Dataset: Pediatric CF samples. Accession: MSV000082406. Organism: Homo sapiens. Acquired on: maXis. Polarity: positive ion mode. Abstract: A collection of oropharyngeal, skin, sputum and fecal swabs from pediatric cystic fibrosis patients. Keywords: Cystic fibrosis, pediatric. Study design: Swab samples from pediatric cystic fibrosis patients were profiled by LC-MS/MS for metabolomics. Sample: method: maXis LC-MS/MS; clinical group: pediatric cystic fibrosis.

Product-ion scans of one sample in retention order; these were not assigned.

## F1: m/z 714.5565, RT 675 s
large (above 10% of base peak): [323.2586	711.5934	714.5562]
small (below 10%): [109.0957	175.1095	203.1770	307.2571	309.2772	403.2565	645.4382	711.4559	711.5284	712.5258	712.9738]

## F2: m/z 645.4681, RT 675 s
large (above 10% of base peak): [111.0794	157.1215	309.2733	310.2788	333.1681	337.1101	345.2013	387.2494	443.3535	447.3012	621.4186	642.4952	643.4839	645.4668]

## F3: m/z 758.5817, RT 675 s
large (above 10% of base peak): [135.0803	227.1940	262.2512	283.2646	317.1666	445.2377	475.3052	755.5822	756.5974	758.5856]
small (below 10%): [227.1733	312.2202	325.2723	428.2708]

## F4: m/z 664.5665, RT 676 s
large (above 10% of base peak): [227.1973	228.2006	664.5579]
small (below 10%): [312.2965	383.2142	599.4554]

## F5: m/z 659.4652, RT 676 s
large (above 10% of base peak): [309.2775	310.2755	311.2875	657.4965	659.4667]
small (below 10%): [159.1128	195.1177	227.1933	312.2930	319.1880	345.2001	373.2247	375.2125	656.5087]

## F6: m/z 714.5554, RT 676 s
large (above 10% of base peak): [307.2658	714.5558]
small (below 10%): [217.1905	228.1976	264.2725	323.2677	338.0974	430.2656	431.2675	443.3438	643.4650	644.4741	711.5394	712.6105]

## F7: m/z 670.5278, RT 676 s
large (above 10% of base peak): [323.2537	324.2619	325.1974	365.1369	383.2213	387.2503	599.4562	667.4938	670.5289]
small (below 10%): [341.3059	366.1427	385.2348	668.4901	668.5615]

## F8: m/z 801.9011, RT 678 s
large (above 10% of base peak): [115.0722	117.0862	175.1306	233.1723	291.2181	337.1048	467.3071	487.3228	563.3761	621.4208	679.4630	732.5488	799.5658	799.6083]

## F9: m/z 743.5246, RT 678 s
large (above 10% of base peak): [115.0720	117.0879	157.1178	175.1301	186.1199	233.1726	291.2153	309.2743	447.2888	467.3064	505.3326	621.4119	679.4639	737.5021]

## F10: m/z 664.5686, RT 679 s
large (above 10% of base peak): [227.1984	383.2208]
small (below 10%): [228.2024	325.1980	365.1321	661.5083]

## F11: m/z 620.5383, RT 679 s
large (above 10% of base peak): [227.1969	228.2038	233.1771	307.1869	620.5333]
small (below 10%): [175.1302	255.2324	282.1470	283.2578	291.2129	308.1906	395.3765	617.5084	618.4770]

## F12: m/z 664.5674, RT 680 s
large (above 10% of base peak): [227.1977	228.2009	664.5577]
small (below 10%): [365.1375]

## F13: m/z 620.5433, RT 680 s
large (above 10% of base peak): [227.1976	228.2009	307.1859]
small (below 10%): [133.0850	189.1616	283.2587	617.4739]

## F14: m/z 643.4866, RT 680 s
large (above 10% of base peak): [175.1275	186.1248	197.1125	233.0737	233.1712	309.2764	337.1101	447.2852	505.3343	563.3727	607.4785	640.5581	641.4749	643.4827]

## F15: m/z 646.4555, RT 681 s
large (above 10% of base peak): [117.0866	175.1284	309.2768	337.1017	389.2413	438.2872	447.3018	505.3388	506.3333	563.3731	619.3904	643.4893	644.4806	644.5270]

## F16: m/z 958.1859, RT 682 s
large (above 10% of base peak): [99.0750	115.0705	117.0864	157.1212	175.1299	186.1230	233.1763	235.1612	264.1756	291.2147	407.3010	679.4636	955.7041	958.1885]

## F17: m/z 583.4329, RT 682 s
large (above 10% of base peak): [239.1369	297.1411	299.1595	309.2765	329.2039	333.2455	523.4190	524.4081	525.4143	581.4741]
small (below 10%): [79.0603	189.1573	240.1438	301.1811]

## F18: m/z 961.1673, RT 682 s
large (above 10% of base peak): [115.0718	117.0862	175.1307	215.1416	233.1713	389.2568	505.3378	563.3837	679.4719	957.6758	958.1870	958.6870	959.1890	961.1659]

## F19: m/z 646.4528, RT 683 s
large (above 10% of base peak): [115.0691	117.0866	175.1295	233.1712	291.2132	309.2228	337.1050	387.2365	438.2922	447.2869	505.3342	621.4218	643.4724	644.4948]

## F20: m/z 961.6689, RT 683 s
large (above 10% of base peak): [117.0841	157.1190	244.1627	389.2465	447.2910	679.4536	737.4957	958.1840	958.6823	959.1907	959.6553	959.6932	960.1581	961.6732]

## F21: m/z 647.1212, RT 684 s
large (above 10% of base peak): [117.0886	175.1327	186.1182	233.1702	244.1606	291.2142	337.1019	389.2505	445.2776	447.2932	505.3340	563.3795	621.4246	645.4705]

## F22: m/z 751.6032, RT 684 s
large (above 10% of base peak): [227.2018	228.2019	411.3609	748.5867	751.6093]
small (below 10%): [117.0872	131.0861	309.2854	310.2808	311.2840	337.1083	443.2858	469.2845	749.5779]

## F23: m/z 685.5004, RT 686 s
large (above 10% of base peak): [401.2272	402.2311	682.5645	683.5607	685.4990]
small (below 10%): [399.2175	403.2621	681.5573	683.4849]

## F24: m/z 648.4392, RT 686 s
large (above 10% of base peak): [233.1714	337.1021	648.4346]
small (below 10%): [117.0848	215.1420	338.1092	389.2513	447.2943	505.3307	563.3743	621.4153	645.4708]

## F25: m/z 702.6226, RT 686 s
large (above 10% of base peak): [309.2761	310.2813	311.2943	365.1314]
small (below 10%): [163.0691	419.2474	699.5351]

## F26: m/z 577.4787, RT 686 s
large (above 10% of base peak): [133.0985	165.0900	183.1010	227.1991	228.2050	261.1383	319.2174	321.2413	337.1017	365.1352	517.3616	575.4136	575.4619	577.4839]

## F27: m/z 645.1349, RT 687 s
large (above 10% of base peak): [117.0872	157.1193	175.1304	186.1185	233.1707	273.1814	389.2512	409.2693	447.2914	467.8073	505.3334	563.3779	621.4169	643.4855]

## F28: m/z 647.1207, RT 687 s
large (above 10% of base peak): [115.0700	117.0874	175.1297	215.1436	233.1712	244.1649	337.1021	389.2493	447.2912	505.3266	563.3776	621.4193	622.4188	645.4931]

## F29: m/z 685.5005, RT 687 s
large (above 10% of base peak): [401.2269	402.2321	681.5623	682.5705	685.5008]
small (below 10%): [403.2379	683.4930	683.5696]

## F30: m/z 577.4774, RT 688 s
large (above 10% of base peak): [183.0994	227.1979	337.1041	575.4601	577.4799]
small (below 10%): [165.0848	228.1976	249.1434	283.2677	289.1731	319.2203	320.2253	338.1161	365.1530]
